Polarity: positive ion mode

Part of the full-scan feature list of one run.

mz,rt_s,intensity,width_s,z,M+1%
111.024,4,5.1e0,3,-,-
107.080,5,4.1e0,5,-,-
117.950,6,1.0e1,5,-,-
118.945,8,7.7e0,4,-,-
184.993,8,5.1e0,4,-,-
195.916,8,5.1e0,3,-,-
149.952,9,7.7e0,4,-,-
101.970,10,4.1e0,4,-,-
130.968,11,2.4e1,2,-,-
182.986,11,2.0e1,4,-,-
112.964,11,9.1e0,7,-,-
102.096,12,1.9e1,11,-,-
117.941,12,1.3e1,5,-,-
185.989,13,1.8e1,6,-,-
114.980,13,7.1e0,4,-,-
142.963,14,1.8e1,2,-,-
139.968,14,1.7e1,5,-,-
115.964,15,4.1e0,4,-,-
142.971,16,1.5e1,3,-,-
281.061,16,7.8e0,5,-,-
128.957,17,2.4e1,8,-,-
118.950,17,1.0e1,6,-,-
135.948,17,1.2e1,5,-,-
145.933,19,2.1e1,3,-,-
117.936,19,1.7e1,8,-,-
107.078,19,5.1e0,4,-,-
100.934,19,4.1e0,3,-,-
155.008,19,2.7e1,9,-,-
102.094,20,1.6e1,6,-,-
263.875,20,6.1e0,3,-,-
114.968,21,1.4e1,4,-,-
130.972,23,2.7e1,13,-,-
130.970,25,2.8e1,9,-,-
158.003,25,5.1e0,6,-,-
143.961,27,1.8e1,6,-,-
135.952,27,1.7e1,3,-,-
158.969,28,3.7e1,15,-,-
185.991,28,1.3e1,9,-,-
160.994,28,9.8e0,6,-,-
184.980,29,7.3e0,5,-,-
111.977,29,6.7e0,3,-,-
114.979,31,5.6e0,3,-,-
107.955,31,8.5e0,6,-,-
102.956,31,5.1e0,4,-,-
102.095,32,2.3e1,11,-,-
118.951,32,9.1e0,3,-,-
297.090,32,7.1e0,4,-,-
144.963,32,6.1e0,4,-,-
130.974,33,2.1e1,5,-,-
143.966,33,1.9e1,18,-,-
139.968,33,2.0e1,5,-,-
186.959,34,1.6e1,6,-,-
158.966,36,3.4e1,8,-,-
145.967,37,1.1e1,3,-,-
179.067,37,6.1e0,3,-,-
114.977,38,1.0e1,4,-,-
158.005,39,7.1e0,3,-,-
115.966,39,4.1e0,4,-,-
158.970,39,3.9e1,8,-,-
155.007,40,2.1e1,4,1,14
112.115,40,7.4e0,2,-,-
145.935,40,1.4e1,5,-,-
303.877,41,4.1e0,4,-,-
300.913,42,4.2e1,3,-,-
452.910,42,3.2e1,3,-,-
611.898,42,3.0e1,2,-,-
113.973,42,2.0e1,3,-,-
302.908,42,1.3e1,4,-,-
425.947,42,1.2e1,3,-,-
540.871,42,8.1e0,3,-,-
702.804,43,4.6e1,3,-,-
189.103,43,4.5e1,3,-,-
215.924,43,4.2e1,3,-,-
481.860,43,3.0e1,4,-,-
483.861,43,2.9e1,3,-,-
149.959,43,2.9e1,4,-,-
105.006,43,2.9e1,3,-,-
133.006,43,2.5e1,3,-,-
152.041,43,2.3e1,4,-,-
684.833,43,2.1e1,2,-,-
116.989,43,2.0e1,4,-,-
102.027,43,1.3e1,2,-,-
125.043,43,1.3e1,4,-,-
156.023,43,2.3e1,3,-,-
142.074,43,1.2e1,3,-,-
151.959,43,1.0e1,5,-,-
100.029,44,4.6e1,5,-,-
701.801,44,3.4e1,4,-,-
442.876,44,3.2e1,3,-,-
443.889,44,3.1e1,4,-,-
153.041,44,2.5e1,3,-,-
1044.517,47,4.6e1,2,-,-
962.559,48,4.5e1,3,-,-
1012.540,48,4.2e1,2,-,-
1410.378,48,3.8e1,3,-,-
1209.462,48,3.5e1,2,-,-
158.924,50,2.8e1,3,-,-
261.042,51,2.6e1,4,-,-
118.089,52,3.7e1,3,-,-
221.032,53,1.4e1,4,-,-
114.980,53,1.4e1,3,-,-
134.051,56,4.4e1,5,-,-
189.044,56,2.2e1,4,-,-
109.034,56,4.4e1,2,-,-
1189.431,56,3.6e1,5,-,-
115.045,57,2.9e1,5,-,-
259.101,57,2.5e1,4,-,-
360.159,57,3.8e1,3,-,-
152.061,57,3.4e1,3,-,-
740.157,57,2.5e1,4,-,-
174.083,58,4.4e1,4,-,-
673.195,58,3.2e1,3,-,-
776.144,58,2.6e1,5,-,-
499.125,58,3.0e1,4,-,-
501.040,59,4.5e1,5,-,-
157.018,59,4.1e1,9,-,-
293.029,59,1.1e1,3,-,-
230.991,60,1.8e1,4,-,-
324.014,60,2.2e1,4,-,-
531.065,61,2.8e1,6,-,-
286.928,61,9.8e0,3,-,-
371.026,61,8.1e0,4,-,-
105.114,61,7.1e0,8,-,-
463.073,62,1.3e1,2,-,-
101.044,63,4.1e0,4,-,-
129.021,64,9.7e0,7,-,-
115.046,64,1.5e1,3,-,-
189.042,65,1.9e1,7,-,-
291.028,65,1.5e1,4,-,-
322.976,66,4.0e1,5,-,-
321.970,66,3.8e1,4,-,-
333.976,66,1.7e1,5,-,-
141.964,66,2.7e1,5,-,-
177.965,66,1.1e1,6,-,-
139.036,66,1.0e1,6,-,-
368.018,66,9.1e0,4,-,-
215.025,66,7.6e0,6,-,-
324.028,67,1.3e1,4,-,-
143.957,67,1.0e1,6,-,-
128.037,67,7.1e0,6,-,-
159.955,67,9.7e0,5,-,-
115.042,68,1.3e1,5,-,-
157.018,68,3.8e1,5,-,-
336.001,69,6.1e0,5,-,-
325.052,70,3.3e1,4,-,-
155.009,70,1.4e1,2,-,-
243.984,70,8.7e0,4,-,-
495.016,70,1.0e1,3,-,-
101.021,70,9.3e0,4,-,-
276.126,71,3.4e1,4,-,-
134.048,71,9.1e0,4,-,-
155.014,72,1.7e1,7,-,-
127.040,72,1.5e1,8,-,-
114.972,72,7.1e0,5,-,-
102.094,72,2.2e1,11,-,-
158.967,73,2.2e1,4,-,-
115.046,73,1.8e1,3,-,-
111.030,73,6.1e0,3,-,-
113.967,73,3.0e1,10,-,-
139.029,73,8.1e0,4,-,-
148.069,74,2.7e1,4,-,-
275.994,74,1.6e1,5,-,-
396.045,74,1.2e1,5,-,-
259.970,75,1.6e1,4,-,-
135.954,75,5.1e0,6,-,-
152.059,75,3.5e1,3,-,-
130.055,76,2.4e1,4,-,-
101.029,77,1.4e1,8,-,-
138.059,77,7.6e0,4,-,-
383.092,78,1.0e1,4,-,-
115.967,78,8.1e0,4,-,-
133.061,78,1.0e1,4,-,-
136.064,79,3.5e1,3,-,-
114.978,79,7.1e0,3,-,-
124.044,80,1.7e1,4,-,-
155.008,80,1.6e1,4,-,-
125.027,80,1.7e1,3,-,-
107.075,80,5.1e0,8,-,-
128.955,81,2.9e1,6,-,-
227.022,81,2.8e1,3,-,-
115.045,81,1.8e1,7,-,-
365.112,82,1.4e1,4,-,-
263.021,82,1.7e1,4,-,-
245.004,82,1.3e1,4,-,-
171.033,82,5.1e0,5,-,-
102.096,83,2.0e1,16,-,-
158.011,83,6.1e0,4,-,-
404.988,83,6.1e0,5,-,-
643.176,83,4.1e0,5,-,-
222.071,83,1.2e1,6,-,-
299.972,83,6.1e0,4,-,-
143.965,84,1.1e1,7,-,-
349.074,84,8.1e0,4,-,-
104.109,85,2.3e1,6,-,-
152.062,85,1.0e1,4,-,-
191.025,85,8.9e0,3,-,-
166.061,85,6.1e0,4,-,-
128.961,86,1.6e1,4,-,-
115.968,86,4.4e0,5,-,-
104.057,86,2.7e1,4,-,-
